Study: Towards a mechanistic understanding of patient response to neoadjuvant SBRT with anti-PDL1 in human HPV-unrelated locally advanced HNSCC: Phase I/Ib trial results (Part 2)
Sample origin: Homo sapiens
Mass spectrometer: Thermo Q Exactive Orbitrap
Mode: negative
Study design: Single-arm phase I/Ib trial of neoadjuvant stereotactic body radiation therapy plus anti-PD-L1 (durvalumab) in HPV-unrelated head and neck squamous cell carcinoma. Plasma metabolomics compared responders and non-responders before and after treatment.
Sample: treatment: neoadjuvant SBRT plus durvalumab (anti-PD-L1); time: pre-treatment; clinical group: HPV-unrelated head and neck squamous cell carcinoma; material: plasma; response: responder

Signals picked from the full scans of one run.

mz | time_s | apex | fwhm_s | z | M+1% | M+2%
175.061 | 137 | 2.1e5 | 32 | - | - | -
212.057 | 137 | 2.1e5 | 27 | - | - | -
114.008 | 137 | 2.0e5 | 3 | - | - | -
129.032 | 137 | 2.0e5 | 17 | - | - | -
171.041 | 137 | 1.9e5 | 30 | - | - | -
161.009 | 137 | 1.9e5 | 26 | - | - | -
162.030 | 137 | 1.7e5 | 23 | - | - | -
89.013 | 137 | 5.7e5 | 33 | - | - | -
131.035 | 138 | 4.5e6 | 30 | 1 | 7 | -
170.046 | 138 | 1.3e6 | 29 | - | - | -
174.041 | 138 | 9.0e5 | 28 | 1 | 7 | 7
182.046 | 138 | 7.2e5 | 30 | 1 | 9 | 9
184.062 | 138 | 5.5e5 | 30 | 1 | 9 | -
130.027 | 138 | 5.4e5 | 27 | - | - | -
144.043 | 138 | 5.0e5 | 30 | - | - | -
159.066 | 138 | 4.8e5 | 96 | 1 | 10 | -
163.025 | 138 | 4.6e5 | 25 | - | - | -
149.046 | 138 | 4.6e5 | 29 | - | - | -
144.030 | 138 | 3.8e5 | 28 | - | - | -
195.042 | 138 | 3.4e5 | 23 | - | - | -
183.041 | 138 | 3.3e5 | 26 | - | - | -
213.052 | 138 | 3.2e5 | 23 | - | - | -
138.030 | 138 | 3.2e5 | 28 | - | - | -
211.073 | 138 | 2.8e5 | 26 | - | - | -
148.050 | 138 | 2.7e5 | 98 | - | - | -
163.061 | 138 | 2.4e5 | 98 | - | - | -
165.041 | 138 | 2.4e5 | 17 | - | - | -
162.041 | 138 | 2.3e5 | 28 | - | - | -
199.037 | 138 | 2.2e5 | 23 | - | - | -
155.023 | 138 | 1.9e5 | 23 | - | - | -
227.068 | 138 | 1.8e5 | 23 | - | - | -
225.052 | 138 | 1.8e5 | 29 | - | - | -
118.040 | 138 | 9.1e5 | 96 | 1 | 6 | 10
154.027 | 138 | 1.8e5 | 2 | - | - | -
148.033 | 138 | 1.7e5 | 25 | - | - | -
90.008 | 138 | 3.7e6 | 27 | 1 | 4 | -
92.024 | 138 | 2.4e6 | 30 | - | - | -
108.019 | 138 | 1.9e6 | 17 | - | - | -
93.008 | 138 | 1.9e6 | 25 | - | - | -
122.035 | 138 | 1.8e6 | 29 | - | - | -
